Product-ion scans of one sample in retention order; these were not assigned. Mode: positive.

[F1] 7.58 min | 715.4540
# abundant [>40%]
715.453
# less abundant [10-40%]
311.298; 312.297
# low abundance [<10%]
713.510; 713.459; 244.143; 171.099; 195.098; 613.394; 682.371; 601.388; 712.438; 137.038; 649.439; 712.981; 127.145; 247.119; 615.242; 711.969; 212.017; 307.210; 549.371; 150.972; 249.227; 283.262; 332.251; 678.146; 713.787

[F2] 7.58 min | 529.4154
# abundant [>40%]
526.366; 527.376; 527.552
# less abundant [10-40%]
231.000; 287.066; 191.131; 285.160; 527.334; 151.096; 211.138; 395.041; 401.024; 436.017; 464.956; 473.061; 527.285

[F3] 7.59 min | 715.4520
# abundant [>40%]
715.453
# less abundant [10-40%]
311.293; 712.443
# low abundance [<10%]
712.961; 713.460; 704.957; 133.084; 713.784; 713.321; 713.926; 311.330; 712.275; 199.132; 213.112; 597.306; 645.425; 212.131; 331.707; 443.285; 711.459; 177.113; 287.182; 339.263; 198.128; 507.968; 683.391; 694.870; 697.355

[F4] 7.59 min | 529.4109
# abundant [>40%]
529.406
# less abundant [10-40%]
526.383
# low abundance [<10%]
355.919; 153.129; 343.257; 527.353; 113.129; 267.030; 303.172; 396.253; 469.251; 526.858; 311.296; 327.236; 256.929; 380.954; 492.033; 526.981; 422.043; 492.168; 511.250

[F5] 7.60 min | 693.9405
# abundant [>40%]
693.943
# less abundant [10-40%]
311.292; 691.469; 199.122; 312.294; 89.057; 283.265; 690.491; 691.977
# low abundance [<10%]
692.012; 565.953; 567.280; 193.157; 560.816; 690.968; 199.085; 205.099; 267.265; 374.675; 406.885; 434.121; 691.764; 387.266; 480.952; 378.220; 443.378; 531.412; 667.918

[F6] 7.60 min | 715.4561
# abundant [>40%]
715.456
# less abundant [10-40%]
311.294; 307.162; 712.972
# low abundance [<10%]
133.083; 166.083; 713.503; 134.085; 342.221; 80.052; 237.188; 262.949; 554.317; 555.341; 89.063; 297.295; 713.371; 397.222; 679.228; 186.088; 164.919; 202.115; 177.114; 199.125; 339.089; 525.347; 273.113; 629.990

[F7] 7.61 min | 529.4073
# abundant [>40%]
529.410
# less abundant [10-40%]
89.065; 525.848
# low abundance [<10%]
146.094; 481.292; 527.849; 463.961; 360.983; 497.847; 225.148; 373.033; 267.175; 311.273; 367.186; 526.352; 134.091; 343.051; 486.306; 527.699

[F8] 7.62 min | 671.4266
# abundant [>40%]
671.425
# less abundant [10-40%]
311.294
# low abundance [<10%]
312.291; 669.449; 668.422; 668.970; 309.279; 669.375; 599.350; 124.077; 651.052; 283.177; 89.062; 132.097; 395.273; 667.918; 133.081; 147.103; 154.057; 331.211; 656.866; 523.016; 199.114; 283.261; 320.913; 355.270; 397.240; 536.927

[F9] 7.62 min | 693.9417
# abundant [>40%]
693.947
# less abundant [10-40%]
311.298; 103.074; 183.193
# low abundance [<10%]
309.188; 91.079; 433.890; 454.184; 155.186; 239.171; 603.285; 159.968; 533.335; 175.135; 451.034; 690.430; 479.077; 109.104; 381.316; 425.206; 692.424; 329.295; 514.810; 312.296; 690.492; 260.126; 421.236; 547.029

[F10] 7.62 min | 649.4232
# abundant [>40%]
649.415
# less abundant [10-40%]
647.414; 311.294; 177.110; 646.931; 184.069; 645.884; 233.180; 639.930; 99.078; 215.162; 245.136
# low abundance [<10%]
319.191; 97.100; 111.080; 647.920; 175.130; 527.782; 620.911; 132.073; 350.141; 157.083; 192.910; 485.287; 199.128; 221.134; 83.085; 139.108

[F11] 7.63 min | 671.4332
# abundant [>40%]
671.428
# less abundant [10-40%]
311.290; 668.961
# low abundance [<10%]
669.448; 177.111; 362.149; 166.134; 455.046; 221.137; 271.262; 649.915; 89.057; 390.905; 183.210; 246.132; 650.980; 668.414; 667.928; 668.921; 337.160; 563.244; 87.043; 293.072; 167.053; 265.166; 419.225; 435.213; 630.287

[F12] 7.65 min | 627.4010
# abundant [>40%]
627.402; 624.031
# less abundant [10-40%]
311.292; 625.028; 177.112; 623.901
# low abundance [<10%]
625.397; 227.929; 479.005; 542.019; 247.932; 287.948; 170.968; 173.999; 290.999; 616.932; 248.921; 623.024; 132.062; 307.163; 312.984; 317.008; 176.978; 112.077; 143.106; 190.990; 622.729; 256.930

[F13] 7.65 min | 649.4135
# abundant [>40%]
649.411
# less abundant [10-40%]
311.288; 646.930; 647.436; 646.472
# low abundance [<10%]
175.131; 647.479; 646.409; 645.885; 137.106; 176.139; 333.170; 445.230; 595.298; 133.082; 133.059; 199.132; 233.170; 647.244; 118.091; 241.253; 117.092; 173.081; 583.386; 647.866; 271.164; 283.262; 294.013

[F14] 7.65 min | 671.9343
# abundant [>40%]
671.935
# less abundant [10-40%]
669.435; 312.297; 287.194; 328.898; 311.285; 668.425; 143.069; 177.114; 526.054; 80.946; 619.421; 669.372; 409.296; 593.196; 669.489; 279.232; 472.911
# low abundance [<10%]
249.150; 493.906; 331.172; 537.443; 640.901; 407.305; 570.934; 657.459; 668.930; 425.061

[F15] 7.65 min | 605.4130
# abundant [>40%]
603.881; 311.291; 602.429; 415.209; 117.079; 134.089; 249.175; 311.155
# less abundant [10-40%]
235.072; 179.076; 602.502; 373.241; 547.378; 545.319; 602.362; 333.202; 601.875; 603.407; 281.125; 602.030; 317.154; 422.953; 565.046

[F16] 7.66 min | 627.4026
# abundant [>40%]
627.402; 624.036
# low abundance [<10%]
625.036; 311.289; 343.748; 625.887; 625.381; 457.985; 178.115; 268.934; 243.956; 268.988; 539.632; 622.028; 623.886; 477.991; 168.106; 332.936; 623.946; 624.375; 338.957; 616.918; 95.086; 297.064; 394.924; 413.327; 183.951; 245.938

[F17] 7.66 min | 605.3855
# abundant [>40%]
605.392
# less abundant [10-40%]
602.415; 311.297; 312.291
# low abundance [<10%]
227.127; 603.397; 177.110; 221.142; 145.097; 298.174; 602.376; 124.999; 133.083; 423.042; 171.139; 602.920; 603.885; 369.899; 603.362; 529.318; 161.089; 89.057; 237.132; 587.308

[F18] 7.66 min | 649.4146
# abundant [>40%]
649.413
# less abundant [10-40%]
311.291; 647.445; 312.300; 175.132; 646.501; 646.389; 647.490; 473.221; 578.864; 606.382
# low abundance [<10%]
141.085; 221.143; 579.136; 616.409; 295.168; 351.217; 355.248; 101.067; 177.106; 205.138; 443.381; 594.254; 118.094; 181.087; 296.288; 310.279; 646.942

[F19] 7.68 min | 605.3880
# abundant [>40%]
605.388
# less abundant [10-40%]
311.289; 133.091; 603.427; 603.856
# low abundance [<10%]
286.695; 325.080; 552.523; 563.036; 601.869; 602.439; 89.062; 178.111; 313.883; 199.180; 602.360; 343.243; 485.377; 594.373; 355.336; 437.331; 440.874; 221.133; 467.347; 505.324; 198.962; 377.925; 417.058

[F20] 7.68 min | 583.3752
# abundant [>40%]
583.370
# less abundant [10-40%]
311.301; 89.062; 557.970; 117.092; 215.106
# low abundance [<10%]
581.362; 133.082; 119.085; 191.026; 324.985; 153.035; 302.059; 130.019; 547.347; 177.103; 293.137; 462.819; 475.995; 412.168; 504.231; 440.996; 525.355; 579.812; 163.114; 463.011; 484.992; 558.013

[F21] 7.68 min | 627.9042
# abundant [>40%]
627.906
# less abundant [10-40%]
188.099; 625.034; 311.289; 524.369; 573.425; 569.358; 598.243; 624.036; 276.934; 478.994; 494.264; 586.992; 624.400; 624.935; 232.918; 461.159; 625.001; 377.360; 245.142; 264.983; 606.844; 625.298; 199.134; 460.795; 625.913; 247.942; 312.300

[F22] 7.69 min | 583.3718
# abundant [>40%]
583.373
# less abundant [10-40%]
311.293
# low abundance [<10%]
580.370; 581.864; 475.989; 581.355; 133.087; 559.547; 97.103; 331.236; 399.248; 581.398; 581.018; 283.177; 537.350; 119.080; 309.949; 514.186; 327.185; 570.726; 290.939; 343.317; 359.221; 378.806; 307.090; 485.397; 545.441; 381.260

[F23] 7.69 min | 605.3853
# abundant [>40%]
605.387
# less abundant [10-40%]
603.423
# low abundance [<10%]
602.452; 311.299; 570.692; 344.263; 577.790; 603.622; 456.280; 243.230; 571.007; 111.117; 603.354; 586.596; 312.291; 199.129; 241.044; 90.973; 283.276; 603.301; 354.237; 602.913; 284.281; 489.004

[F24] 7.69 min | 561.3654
# abundant [>40%]
561.367
# less abundant [10-40%]
559.811; 311.281; 537.000; 503.326; 559.165; 237.099
# low abundance [<10%]
234.053; 309.286; 168.106; 354.918; 423.338; 558.871; 559.121; 109.094; 559.650; 551.389; 315.153; 558.435; 559.349; 518.264; 133.081; 154.940; 368.825; 543.322; 308.142; 312.296; 529.342

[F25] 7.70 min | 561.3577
# abundant [>40%]
561.363
# low abundance [<10%]
311.295; 551.371; 548.907; 190.125; 559.265; 544.111; 491.004; 558.006; 559.313; 558.889; 457.123; 285.279; 208.889; 217.090; 283.261; 312.295; 281.830; 493.929; 559.403; 234.020; 439.347; 313.117; 355.321; 517.071

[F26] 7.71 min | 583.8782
# abundant [>40%]
583.883
# less abundant [10-40%]
581.864; 311.299; 581.403; 133.089; 453.223; 135.120; 254.074; 285.135; 311.257; 559.844; 254.143
# low abundance [<10%]
274.934; 286.947; 349.794; 320.148; 247.928; 312.305; 437.226; 287.946; 558.006

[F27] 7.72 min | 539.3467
# abundant [>40%]
539.342
# low abundance [<10%]
283.287; 311.305; 175.090; 103.072; 298.307; 469.075; 342.241; 454.971; 537.322; 537.528; 399.222; 406.803; 418.701; 499.300; 87.077; 198.859; 312.303; 419.110; 423.125; 423.357; 468.670; 496.239; 361.334; 521.966; 523.326; 237.105; 285.282

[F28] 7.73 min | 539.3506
# abundant [>40%]
539.349
# less abundant [10-40%]
311.294; 133.086; 537.333
# low abundance [<10%]
87.022; 141.090; 283.289; 437.259; 89.059; 260.091; 190.951; 535.814; 158.988; 123.086; 480.984; 483.236; 314.986; 282.296; 82.940; 365.104; 520.959

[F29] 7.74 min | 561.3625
# abundant [>40%]
561.363
# less abundant [10-40%]
533.718; 134.105
# low abundance [<10%]
144.074; 559.664; 146.028; 516.435; 312.295; 559.521; 310.308; 313.300; 559.190; 558.360; 522.352; 551.381; 155.944; 273.129; 558.873; 559.038; 424.363; 528.297; 197.229; 445.985

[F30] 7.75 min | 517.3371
# abundant [>40%]
517.331
# low abundance [<10%]
333.000; 384.233; 514.395; 265.160; 385.183; 515.804; 133.088; 209.044; 262.124; 278.092; 312.298; 514.126; 311.297; 515.319; 332.237; 401.213; 287.153; 398.226; 437.099; 514.856; 471.268; 515.378; 396.965

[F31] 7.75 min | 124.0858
# abundant [>40%]
124.086
# low abundance [<10%]
115.963

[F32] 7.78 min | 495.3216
# abundant [>40%]
495.328
# less abundant [10-40%]
312.303; 493.326; 311.287; 326.271
# low abundance [<10%]
288.923; 448.079; 297.181; 466.249; 172.002; 186.993; 299.146; 418.018; 89.061; 399.246; 183.213; 239.096; 314.076; 427.844; 455.816; 191.106

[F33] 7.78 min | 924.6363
# abundant [>40%]
924.630
# less abundant [10-40%]
922.021; 921.971; 921.602; 289.921
# low abundance [<10%]
770.528; 922.898; 639.351; 637.047; 711.408; 888.248; 635.082; 720.956; 515.267; 907.520; 177.113; 538.850; 799.023; 866.583; 921.449; 556.339; 732.293; 348.978; 795.984; 321.930; 561.375; 349.183; 621.248

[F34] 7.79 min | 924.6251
# abundant [>40%]
924.637
# less abundant [10-40%]
921.994; 922.594; 236.947; 191.110; 669.471; 921.675; 87.038; 351.085; 215.127; 614.206; 914.092; 923.071
# low abundance [<10%]
362.844; 482.729; 383.088; 457.475; 758.946; 869.910; 607.046; 716.866; 922.988; 163.110; 639.322; 748.952; 832.357; 922.647; 921.586

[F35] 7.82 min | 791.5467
# abundant [>40%]
791.553
# less abundant [10-40%]
787.524; 604.535
# low abundance [<10%]
788.527; 603.533; 505.351; 84.093; 789.159; 779.818; 400.799; 788.933; 329.309; 101.060; 621.344; 133.085; 339.284; 659.931; 177.110; 605.509; 681.818; 391.033; 546.365; 647.302; 787.351; 215.125; 672.948; 742.083; 211.093

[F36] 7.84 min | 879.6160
# abundant [>40%]
879.604
# low abundance [<10%]
109.029; 595.341; 657.391; 877.557; 390.911; 875.537; 366.379; 461.197; 575.333; 169.108; 655.582; 843.078; 86.096; 637.422; 498.321; 810.431; 679.406; 539.184; 611.343; 796.512; 875.631; 133.080; 596.302; 691.066; 876.981; 877.659

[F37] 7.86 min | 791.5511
# abundant [>40%]
791.548
# low abundance [<10%]
507.269; 789.529; 787.592; 121.030; 604.518; 311.286; 559.163; 777.409; 788.519; 603.516; 221.136; 373.084; 104.992; 787.519; 485.058; 521.305; 787.991; 184.071; 606.531; 644.111

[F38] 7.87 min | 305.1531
# abundant [>40%]
305.154
# low abundance [<10%]
269.157; 213.164; 165.049; 259.149

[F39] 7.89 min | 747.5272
# abundant [>40%]
747.524
# low abundance [<10%]
632.378; 651.457; 724.220; 451.728; 745.509; 344.988; 526.986; 301.108; 605.554; 743.477; 158.964; 267.268; 133.046; 464.303; 674.413; 730.875; 287.288; 463.268; 189.121; 420.855; 670.287; 631.294; 652.537; 307.256; 637.794; 719.454; 744.476

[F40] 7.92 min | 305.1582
# abundant [>40%]
305.158
# low abundance [<10%]
259.129; 303.124; 303.217

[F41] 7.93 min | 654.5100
# abundant [>40%]
311.293; 654.517
# less abundant [10-40%]
101.055; 283.262; 375.316; 489.304; 600.309; 601.315; 312.315; 519.373; 555.348; 221.069; 242.963; 324.915; 610.890; 650.908; 639.511; 146.029; 327.190; 355.211; 345.751; 637.481; 651.435; 366.973; 493.342

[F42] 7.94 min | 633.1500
# abundant [>40%]
633.156
# less abundant [10-40%]
631.470
# low abundance [<10%]
301.064; 356.085; 167.058; 311.300; 375.094; 606.383; 133.080; 191.025; 91.075; 574.941; 167.951; 223.057; 431.085; 291.196; 315.196; 341.012; 371.103; 602.872; 225.039; 314.210; 368.984; 630.589; 447.090; 539.964; 599.232; 268.998

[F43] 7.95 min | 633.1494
# abundant [>40%]
633.152
# low abundance [<10%]
631.411; 447.117; 357.071; 311.288; 226.047; 630.419; 631.509; 307.138; 267.154; 287.014; 267.020; 301.047; 445.113; 473.207; 538.810; 497.305; 243.127; 300.057; 374.071; 451.100; 622.227; 240.963; 355.108; 345.700; 374.107; 631.474

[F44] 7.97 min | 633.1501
# abundant [>40%]
633.150
# less abundant [10-40%]
311.293; 631.496; 373.106
# low abundance [<10%]
447.119; 225.053; 264.905; 133.085; 181.098; 184.905; 328.260; 190.041; 513.571; 224.078; 213.051; 607.884; 299.058; 496.982; 573.126; 462.887; 363.153; 176.096; 371.097; 285.006; 355.078; 357.064; 431.084; 484.003

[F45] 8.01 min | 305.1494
# abundant [>40%]
167.993; 230.870
# less abundant [10-40%]
270.971; 123.077; 246.081; 82.946

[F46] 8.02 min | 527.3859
# abundant [>40%]
527.392
# low abundance [<10%]
242.850; 411.033; 232.991; 426.125; 243.118; 190.905; 525.353; 244.116; 524.347; 448.738; 524.866; 351.128; 357.039; 283.270; 330.995; 455.042; 242.976; 288.239; 483.860

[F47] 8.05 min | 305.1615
# abundant [>40%]
305.159
# low abundance [<10%]
107.069; 159.063; 280.873; 265.025; 262.839

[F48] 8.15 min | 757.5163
# abundant [>40%]
757.518
# less abundant [10-40%]
755.015; 284.836; 479.263; 369.258; 557.323; 688.568
# low abundance [<10%]
588.933; 117.085; 440.225; 174.076; 603.534; 625.102; 679.405; 753.483; 157.098; 311.296; 476.321; 654.656; 179.082; 273.148; 588.858; 669.013; 755.623; 219.172; 396.128; 489.103; 591.421

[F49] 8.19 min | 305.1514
# abundant [>40%]
305.155
# less abundant [10-40%]
303.146
# low abundance [<10%]
303.189; 199.104; 149.098; 303.083; 303.302; 193.081; 262.978; 225.152; 250.002; 299.912

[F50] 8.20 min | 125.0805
# abundant [>40%]
124.085; 125.082

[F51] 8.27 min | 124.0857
# abundant [>40%]
124.086
# low abundance [<10%]
107.060
